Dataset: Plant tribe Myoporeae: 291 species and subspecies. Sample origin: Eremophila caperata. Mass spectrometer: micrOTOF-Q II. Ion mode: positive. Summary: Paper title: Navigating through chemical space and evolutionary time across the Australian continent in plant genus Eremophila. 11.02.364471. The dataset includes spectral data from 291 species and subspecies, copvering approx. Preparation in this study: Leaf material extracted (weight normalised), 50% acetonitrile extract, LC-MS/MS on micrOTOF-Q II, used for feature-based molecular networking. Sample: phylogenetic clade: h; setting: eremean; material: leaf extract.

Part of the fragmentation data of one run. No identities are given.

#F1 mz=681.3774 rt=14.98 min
# mass/charge,abundance
137.1547,5
191.0701,16
203.0743,5
205.0797,5
213.1182,5
241.1231,7
243.1015,6
259.1303,5
269.1769,5
273.1461,5
275.1226,9
297.1786,23
298.1920,7
313.1832,28
313.2770,5
314.1907,12
315.1938,31
331.1878,96
332.1927,20
349.1938,61
350.1983,15
351.2425,6
611.3281,5
645.3691,35
646.3770,29
663.3835,100
664.3910,43
665.3957,9

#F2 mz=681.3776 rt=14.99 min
# mass/charge,abundance
123.1145,5
191.0701,20
215.1072,5
245.1078,9
257.1187,5
275.1252,10
276.1307,5
297.1763,35
298.1875,4
313.1806,31
314.1802,6
315.1940,31
316.1835,6
331.1906,76
331.2626,8
332.1862,20
333.2018,5
349.2047,35
349.3561,4
350.2066,10
645.3771,30
646.3781,12
647.3763,6
663.3876,100
663.6211,4
664.3893,45
665.3865,13
665.4775,5

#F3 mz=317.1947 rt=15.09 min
# mass/charge,abundance
69.0711,14
83.0833,20
97.1069,5
107.0505,7
117.0744,7
131.0862,18
133.0646,18
145.0652,64
146.0656,5
147.0779,11
157.0738,5
159.0788,100
160.0847,8
161.0569,7
161.0917,8
173.0587,15
173.0923,16
175.0746,9
185.1071,5
187.0737,26
197.0987,6
199.1151,6
201.0869,9
201.1225,17
215.1006,13
215.1403,21
229.1173,5
243.1439,10

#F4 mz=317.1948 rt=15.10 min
# mass/charge,abundance
69.0676,14
83.0842,6
103.0518,6
107.0484,7
117.0689,6
131.0841,17
133.0614,5
141.0712,7
144.0553,10
145.0640,81
146.0686,14
147.0789,15
159.0795,100
160.0802,18
161.0573,11
161.0951,11
173.0599,27
173.0962,22
175.0761,15
187.0757,29
188.0799,9
201.1262,19
202.1308,6
215.1049,7
215.1432,12
231.1466,7
243.1358,6
271.2007,10

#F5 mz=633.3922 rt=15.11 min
# mass/charge,abundance
71.0832,6
145.0644,15
147.0766,6
159.0761,14
161.0607,8
173.0573,63
174.0716,6
175.0729,26
187.0750,83
188.0751,12
189.0930,10
201.0894,12
203.1065,5
215.1086,9
215.1473,10
229.1149,10
229.1547,5
241.1560,5
243.1355,31
244.1418,10
269.1869,7
271.2002,56
272.2064,14
281.1956,11
299.1964,100
300.1996,39
317.2102,38
318.2144,12

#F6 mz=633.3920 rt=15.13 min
# mass/charge,abundance
125.1303,4
133.0569,5
145.0669,16
146.0680,4
147.0847,5
159.0793,15
161.0590,13
173.0578,58
174.0661,8
175.0746,23
187.0750,77
188.0763,12
189.0921,15
201.1278,5
215.1043,10
215.1434,17
229.1213,11
241.1749,4
243.1376,37
244.1432,6
257.1407,4
271.2028,62
272.2182,7
281.1878,6
299.1989,100
300.1985,23
317.2072,32
318.2139,8

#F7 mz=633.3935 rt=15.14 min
# mass/charge,abundance
85.0986,5
111.1173,6
125.1262,9
145.0626,18
159.0780,11
161.0601,16
173.0576,59
174.0646,7
175.0708,34
187.0735,72
188.0756,15
189.0877,15
201.0861,8
201.1188,9
205.0827,5
215.1127,6
215.1389,7
229.1199,15
231.1328,5
241.1525,9
243.1348,36
271.2049,53
272.2050,14
299.1994,100
299.3406,5
300.1975,27
317.2139,29
318.2137,6

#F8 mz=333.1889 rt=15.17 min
# mass/charge,abundance
67.0548,15
69.0672,10
81.0653,9
109.1002,100
110.1045,7
145.0635,11
147.0780,8
159.0785,20
161.0928,11
173.0652,7
173.0984,8
187.0771,15
189.0871,11
199.1112,8
201.1285,8
207.1067,15
215.1344,7
217.1231,10
229.1214,8
231.1001,27
231.1449,15
232.1073,10
241.1203,8
259.1324,14
271.2100,8
287.1892,8
315.1835,19
316.1891,7

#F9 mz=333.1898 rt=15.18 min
# mass/charge,abundance
67.0514,29
69.0729,10
81.0681,7
109.1016,100
110.1030,19
131.0797,7
143.0840,10
145.0612,9
159.0816,31
173.0878,7
187.0744,16
189.0857,13
199.1083,6
201.2440,7
202.0866,6
205.0810,18
207.0950,36
208.1077,7
213.0873,9
215.1057,8
217.1260,9
231.0993,35
232.1038,7
233.1161,6
245.1129,11
259.1266,7
315.1870,19
316.1946,12

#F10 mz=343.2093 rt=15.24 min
# mass/charge,abundance
67.0585,8
69.0674,15
81.0674,9
95.0860,26
105.0652,7
109.1047,11
159.0766,9
171.0783,31
173.0962,34
174.0974,12
175.1084,86
176.1126,17
184.0862,7
185.0931,65
186.1025,13
198.0994,11
199.1110,23
199.1699,7
201.1223,15
213.1264,44
214.1311,10
215.1381,9
227.1403,100
228.1518,11
241.1589,11
262.8466,7
283.2015,29
284.2232,7

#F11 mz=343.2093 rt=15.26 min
# mass/charge,abundance
69.0689,34
95.0844,37
109.0990,13
119.0810,9
148.0787,8
157.0935,6
171.0747,18
173.0968,18
175.1098,87
176.1119,15
185.0933,43
186.0962,10
187.1237,6
187.1633,7
189.1231,8
199.1082,17
201.1336,21
202.1233,7
213.1240,34
214.1303,11
225.1212,5
227.1398,100
228.1469,17
279.1923,6
281.1860,12
283.2058,19
283.2769,7
285.1897,9

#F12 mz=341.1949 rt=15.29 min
# mass/charge,abundance
95.0829,6
161.0935,4
171.0764,5
173.0979,8
175.1122,30
185.0968,14
201.1371,5
211.1166,4
213.1239,5
225.1269,6
227.1401,28
228.1416,6
238.1291,5
239.1395,4
239.1839,5
253.1573,5
271.9256,4
273.9946,4
281.1855,100
282.1883,39
283.1908,6
299.1964,4
341.1987,4

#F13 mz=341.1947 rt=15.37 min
# mass/charge,abundance
109.1013,4
157.0589,6
175.1099,7
183.0719,4
212.1147,5
225.1261,12
238.1300,6
239.1244,4
239.1595,7
266.1397,4
281.1893,100
282.1925,39
283.2145,9
299.1950,7

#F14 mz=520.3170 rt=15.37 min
# mass/charge,abundance
104.1058,58
124.9966,6
184.0714,100
258.1190,7
376.2570,6
381.0813,5
502.3261,5

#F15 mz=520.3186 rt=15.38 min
# mass/charge,abundance
86.0961,7
104.1078,80
105.1117,5
166.0618,9
184.0724,100
185.0800,10
502.3090,9

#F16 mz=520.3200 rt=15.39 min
# mass/charge,abundance
86.0947,4
104.1069,89
105.1072,5
184.0724,100
216.1629,4
337.3056,5
502.3258,6

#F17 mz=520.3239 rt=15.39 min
# mass/charge,abundance
86.0928,13
104.1063,78
105.1084,10
125.0022,5
184.0732,100
184.1825,7
185.0783,7
185.1479,8
243.2039,6
500.4089,5
502.3881,11
503.3284,6

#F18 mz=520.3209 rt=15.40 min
# mass/charge,abundance
104.1068,50
163.1428,5
184.0698,100
185.0748,8
258.0962,5
502.2994,7
502.3658,4

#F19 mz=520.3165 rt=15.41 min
# mass/charge,abundance
86.1025,9
104.1075,100
105.1126,6
119.0829,5
184.0727,98
185.0759,8
258.1038,5
331.1775,5
502.3268,7
502.3850,6

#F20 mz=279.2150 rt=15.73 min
# mass/charge,abundance
67.0546,76
69.0704,7
79.0514,8
81.0688,100
95.0852,70
105.0685,5
107.0847,6
109.1004,18
110.1027,5
119.1177,5
121.0999,15
135.1208,5
136.1173,5
137.1273,6
145.0993,10
173.1302,6
224.1275,5
245.1001,7

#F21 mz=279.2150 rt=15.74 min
# mass/charge,abundance
65.0381,4
67.0536,77
68.0595,5
69.0674,9
71.0479,3
79.0534,11
81.0687,100
82.0717,9
83.0826,4
91.0556,4
93.0681,7
95.0857,81
96.0855,4
105.0686,6
107.0853,10
108.1078,3
109.0992,27
119.0863,3
121.1031,6
123.1205,7
131.0855,3
135.1130,9
137.1354,4
145.0969,3
147.1112,4
173.1268,4
199.1056,3
218.0115,3

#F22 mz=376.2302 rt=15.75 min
# mass/charge,abundance
159.0751,7
187.0715,6
187.1109,9
192.0949,4
199.1222,5
225.1366,5
227.1418,26
228.1384,7
275.2779,4
281.1909,100
281.2803,11
282.1922,31
283.1933,6
292.2037,6
299.1981,22
300.2049,10

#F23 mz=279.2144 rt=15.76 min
# mass/charge,abundance
65.0387,3
67.0532,75
69.0702,6
79.0534,11
81.0688,100
82.0770,5
83.0494,4
83.0848,4
91.0534,3
93.0678,12
95.0854,80
96.0879,4
97.0609,3
99.0792,3
105.0636,3
107.0820,6
109.0638,3
109.0999,23
110.1053,3
119.0945,3
121.0999,5
123.1180,8
133.0968,4
135.1142,5
147.1157,3
149.1323,3
173.1355,3
174.1363,3

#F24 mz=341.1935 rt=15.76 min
# mass/charge,abundance
67.0566,3
196.1776,4
208.0979,3
225.1236,3
238.1343,8
239.1431,15
252.8761,3
281.1882,100
282.1873,25
283.2155,4
299.2035,9
300.2038,5

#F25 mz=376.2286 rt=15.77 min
# mass/charge,abundance
159.0805,3
188.0770,3
213.1200,3
225.1298,8
227.1428,21
227.1766,9
228.1465,3
239.1441,5
241.1316,3
281.1892,100
281.2903,3
282.1969,24
283.1881,4
294.1772,4
299.1996,36
300.1999,9
341.2141,4

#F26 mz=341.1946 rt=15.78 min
# mass/charge,abundance
69.0682,2
183.0761,1
196.0857,1
197.0913,3
210.1252,1
211.1269,2
212.1249,1
225.1286,3
238.1316,3
239.1399,10
240.1439,3
252.1367,1
266.1729,2
280.8322,1
281.1874,100
282.1930,21
283.1941,4
299.1965,5
300.2112,1

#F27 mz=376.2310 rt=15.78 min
# mass/charge,abundance
131.0867,2
187.1056,2
197.0968,2
201.1441,2
212.1200,1
213.1233,4
215.1514,3
225.1245,6
227.1432,13
228.1395,2
229.1358,2
238.1445,2
239.1511,2
243.1411,2
281.1876,100
282.1948,20
283.1928,2
299.1996,20
300.2131,5
302.2563,2
341.2091,5

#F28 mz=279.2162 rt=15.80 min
# mass/charge,abundance
65.0390,4
67.0534,82
68.0583,3
69.0684,5
71.0456,4
77.0368,3
79.0535,9
81.0694,100
82.0730,6
83.0838,4
85.0622,3
91.0512,4
93.0709,13
95.0851,74
96.0888,5
107.0849,8
109.1027,17
117.0731,2
121.0991,7
123.1165,10
131.0820,4
135.1131,6
137.1316,5
147.1213,3
149.1310,4
159.1152,3
173.1294,3
199.1127,3

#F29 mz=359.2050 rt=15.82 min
# mass/charge,abundance
147.0815,3
187.1533,3
213.1256,3
215.1395,3
226.1383,6
227.1424,16
228.1401,8
266.1657,4
281.1905,100
282.1918,19
283.1787,3
299.2036,11
300.1986,3
300.2383,3

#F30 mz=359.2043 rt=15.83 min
# mass/charge,abundance
159.0803,5
171.0826,5
187.0830,3
197.1367,3
199.1070,3
201.0858,3
211.1039,3
213.1351,5
225.1252,3
227.1417,19
228.1444,4
253.2172,3
266.0553,2
266.1518,3
271.2214,2
281.1892,100
282.1953,25
282.2798,3
299.2028,9
299.2961,2
300.2097,4

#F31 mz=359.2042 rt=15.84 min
# mass/charge,abundance
69.0681,2
95.0971,2
176.0929,2
187.1107,2
199.1617,2
204.0988,2
225.1251,6
226.1122,2
227.1416,21
228.1487,3
239.1754,2
243.1326,2
243.1754,2
255.1620,2
281.1878,100
281.3353,2
282.1893,19
283.1838,3
299.2027,9
300.2104,2

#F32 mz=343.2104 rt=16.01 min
# mass/charge,abundance
69.0678,14
81.0692,22
109.1012,22
121.0637,10
145.0597,9
145.0965,7
147.0807,8
159.0770,11
160.0801,7
161.0944,60
162.0986,12
171.0799,15
173.0949,37
175.1100,98
176.1155,12
185.0931,26
187.1134,11
198.1029,11
199.1109,19
201.1291,23
213.1264,36
214.1318,9
215.1455,21
227.1408,100
228.1432,23
241.1565,14
282.1862,8
283.2067,38

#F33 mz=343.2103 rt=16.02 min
# mass/charge,abundance
69.0679,7
81.0680,16
95.0843,4
109.1013,11
121.0628,4
143.0847,5
145.0646,7
145.0954,6
159.0803,8
161.0949,45
162.1002,6
171.0797,14
173.0945,25
175.1105,74
176.1141,10
185.0952,29
186.0939,5
187.1086,8
199.1100,14
201.1254,20
212.1193,5
213.1264,24
215.1429,19
227.1405,100
228.1467,15
241.1583,12
283.2062,38
284.2051,8

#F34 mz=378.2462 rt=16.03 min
# mass/charge,abundance
69.0690,8
145.0644,6
147.0777,18
159.0794,14
161.0959,19
163.0714,6
171.0773,8
173.0956,15
175.1100,32
176.1137,5
177.0896,100
178.0943,9
185.0926,8
187.1085,9
191.1079,10
199.1093,8
201.1251,22
213.1239,20
215.1414,30
216.1451,6
227.1416,75
228.1463,11
229.1536,7
241.1573,17
271.2036,8
283.2032,63
284.2066,14
301.2230,12

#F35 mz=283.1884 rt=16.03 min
# mass/charge,abundance
107.0831,8
109.1001,9
143.0822,10
157.1027,10
159.0783,25
161.0950,15
171.0820,27
172.0845,11
173.0939,27
175.1126,21
185.0956,68
186.0979,15
186.1255,9
187.1108,12
189.1241,8
198.1036,18
199.1085,59
201.1271,32
212.1178,14
213.1262,59
214.1268,17
215.1427,45
216.1411,9
227.1412,100
228.1456,22
241.1571,28
242.1602,9
255.1764,8

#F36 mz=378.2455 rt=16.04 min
# mass/charge,abundance
69.0698,8
81.0682,6
109.1005,8
145.0618,5
147.0796,16
159.0812,12
161.0945,26
163.0704,5
171.0785,8
173.0953,22
175.1108,31
176.1125,7
177.0902,100
178.0941,16
185.0947,12
187.1097,13
191.1053,13
199.1092,12
201.1246,24
213.1270,22
215.1440,35
227.1420,77
228.1456,13
241.1570,16
271.2020,10
283.2049,74
284.2083,22
301.2127,8

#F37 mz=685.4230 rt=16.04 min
# mass/charge,abundance
109.0998,2
173.0958,2
215.1345,2
227.1467,2
229.1595,3
241.1575,3
267.1696,2
269.1898,2
281.1901,3
283.2049,5
287.1577,2
297.2205,4
298.2127,2
441.2770,9
442.2814,2
455.2961,4
497.3197,2
501.2963,9
502.2946,2
509.3354,3
515.3082,2
565.4000,46
566.4040,26
567.4061,6
625.4196,100
625.6318,2
626.4262,43
627.4351,9

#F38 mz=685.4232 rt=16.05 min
# mass/charge,abundance
109.1011,3
161.0965,2
213.1291,2
215.1441,2
227.1413,4
229.1585,4
241.1615,2
255.1699,2
269.1893,1
281.1951,2
283.2047,5
295.1960,2
297.2156,4
441.2755,8
442.2755,3
453.2670,2
455.3019,2
496.3291,1
501.2982,7
502.2979,2
509.3411,2
565.4012,45
566.4027,21
567.4083,4
625.4193,100
625.6938,2
626.4277,41
627.4266,9

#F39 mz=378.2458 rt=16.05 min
# mass/charge,abundance
69.0694,9
81.0681,7
109.1001,8
147.0792,15
159.0787,15
161.0942,27
163.0751,6
171.0799,8
173.0955,14
175.1091,32
177.0897,100
178.0952,9
185.0966,13
187.1112,7
191.1049,11
199.1073,8
201.1273,17
213.1255,19
214.1317,6
215.1418,35
216.1424,5
227.1417,76
228.1442,12
241.1557,14
271.2017,9
283.2037,74
284.2084,14
301.2150,9

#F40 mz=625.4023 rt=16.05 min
# mass/charge,abundance
109.0997,14
123.1144,8
161.1064,7
173.0969,11
175.1086,23
187.1088,8
213.1242,9
227.1433,15
229.1519,18
243.1760,7
269.1939,8
281.1897,22
282.1813,8
283.2077,9
285.2130,13
295.1923,10
383.2163,9
385.7333,8
441.2723,27
442.2795,9
442.4113,7
453.2739,9
455.3257,6
487.3341,7
510.3449,7
565.3981,100
566.3975,43
567.4181,11

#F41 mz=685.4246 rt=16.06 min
# mass/charge,abundance
109.0994,2
161.1017,1
175.1127,2
213.1221,2
215.1380,2
225.1227,1
227.1426,5
229.1560,2
241.1592,1
269.1901,2
281.1852,1
283.2024,4
287.1687,1
295.2024,1
297.2188,4
441.2774,10
442.2780,4
455.2937,2
495.3164,1
501.2945,8
502.2961,3
509.3362,2
565.4011,45
566.4051,22
567.4073,4
625.4201,100
626.4225,48
627.4250,9

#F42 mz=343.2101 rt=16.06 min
# mass/charge,abundance
69.0693,7
81.0690,17
109.1008,10
121.0644,6
133.0640,4
147.0786,6
159.0790,13
161.0950,47
162.0982,5
171.0795,13
173.0942,25
175.1106,77
176.1147,8
185.0961,30
186.0991,5
187.1095,7
199.1101,15
201.1268,21
212.1193,5
213.1262,25
214.1299,7
215.1415,22
216.1485,4
227.1420,100
228.1458,19
241.1555,14
283.2048,51
284.2089,10

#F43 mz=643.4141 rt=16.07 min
# mass/charge,abundance
161.0938,30
173.0919,9
175.1102,19
177.0914,8
187.1087,9
211.1093,7
213.1229,10
215.1414,15
225.1262,7
227.1394,14
229.1564,16
241.1531,8
281.1892,23
282.1963,6
283.2007,25
284.2090,7
295.2025,8
297.2207,10
307.2072,7
441.2804,19
509.3566,8
565.4039,100
566.3995,45
567.4023,10
583.4084,47
584.4078,20
625.4139,21
626.4280,10

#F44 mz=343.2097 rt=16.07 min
# mass/charge,abundance
69.0685,7
81.0683,21
109.1004,11
121.0650,5
133.0626,4
145.0633,5
147.0794,7
159.0775,13
161.0951,50
162.0986,6
171.0794,17
173.0945,28
175.1102,78
176.1131,10
185.0949,29
187.1094,9
199.1112,18
200.1154,4
201.1263,21
213.1254,29
214.1302,7
215.1408,23
227.1416,100
228.1461,17
241.1550,17
242.1593,4
283.2029,52
284.2063,13

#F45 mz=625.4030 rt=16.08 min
# mass/charge,abundance
109.0991,10
161.0925,10
173.0970,10
175.1085,6
213.1236,8
215.1467,9
225.1242,11
227.1422,8
228.1549,7
229.1528,13
242.1924,7
269.1894,12
281.1950,13
283.2043,15
296.2058,8
297.2240,9
309.2094,6
427.2650,6
441.2732,24
441.3453,7
442.2829,12
455.2922,9
495.3177,7
501.2943,21
515.3077,7
565.4063,100
566.4052,41
567.3953,8

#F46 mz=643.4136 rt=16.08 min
# mass/charge,abundance
159.0803,7
161.0959,32
173.0923,12
175.1124,24
177.0961,9
191.1042,8
201.1244,8
211.1116,7
213.1277,12
215.1421,19
225.1261,15
227.1425,14
229.1537,19
231.1695,7
241.1562,8
281.1912,16
282.1885,7
283.2029,28
295.2038,7
441.2737,28
442.2760,8
509.3516,10
565.3990,100
566.4034,48
583.4100,56
584.4158,20
625.4199,23
626.4246,13

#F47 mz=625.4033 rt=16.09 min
# mass/charge,abundance
109.1017,9
123.1102,6
161.0939,7
161.1222,5
173.0898,8
201.1233,11
213.1264,12
215.1402,9
225.1251,7
227.1455,11
229.1606,8
267.1989,6
269.1856,7
281.1874,13
283.2030,21
295.1988,8
297.2191,7
441.2747,29
442.2730,7
455.2993,11
495.3059,7
497.3483,6
501.2906,12
509.3440,6
510.3524,5
565.4023,100
566.4083,44
567.4119,12

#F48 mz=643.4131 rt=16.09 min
# mass/charge,abundance
109.1008,5
159.0814,7
161.0954,25
173.0928,15
175.1095,18
177.0909,7
213.1283,9
215.1398,9
225.1227,6
227.1421,13
229.1564,13
241.1534,5
267.1701,6
269.1924,5
281.1924,17
283.2042,32
297.2176,5
441.2780,21
442.2897,6
509.3358,7
565.4020,100
566.4025,36
567.4182,11
583.4120,47
584.4048,19
625.4203,18
625.5114,7
626.4290,9

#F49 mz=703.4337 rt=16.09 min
# mass/charge,abundance
161.0933,13
175.1100,13
201.1236,10
213.1264,11
215.1426,8
227.1423,40
228.1454,8
229.1564,8
241.1560,8
269.1893,9
281.1854,10
283.2050,100
284.2073,23
285.2188,8
297.2205,5
441.2732,16
442.2823,7
455.2909,7
501.3025,8
502.3008,5
509.3300,7
565.3992,83
566.4051,41
567.4039,7
583.4053,6
625.4202,68
626.4227,33
627.4329,7

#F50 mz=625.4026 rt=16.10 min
# mass/charge,abundance
109.1022,7
123.1111,6
159.0783,9
161.0988,14
173.0923,5
215.1407,5
227.1384,8
229.1581,8
239.1456,7
241.1557,8
269.1877,6
281.1874,17
283.1999,9
295.2034,6
307.1948,5
331.1673,6
441.2692,27
442.2676,6
453.2794,5
495.3336,5
501.2873,14
501.3711,7
502.3045,6
509.3357,13
510.3247,6
565.4025,100
566.4053,42
567.4013,14

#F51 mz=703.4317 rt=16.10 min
# mass/charge,abundance
161.0946,10
173.0967,5
175.1094,8
201.1299,6
213.1257,11
215.1400,10
227.1400,36
228.1425,5
229.1531,8
241.1591,5
269.1852,8
281.1869,11
282.1902,5
283.2041,100
284.2053,20
297.2235,5
299.2054,5
441.2792,14
455.2927,5
501.2946,11
509.3329,5
565.3979,76
566.4050,37
567.4026,7
583.4109,4
625.4207,63
626.4229,33
627.4203,7
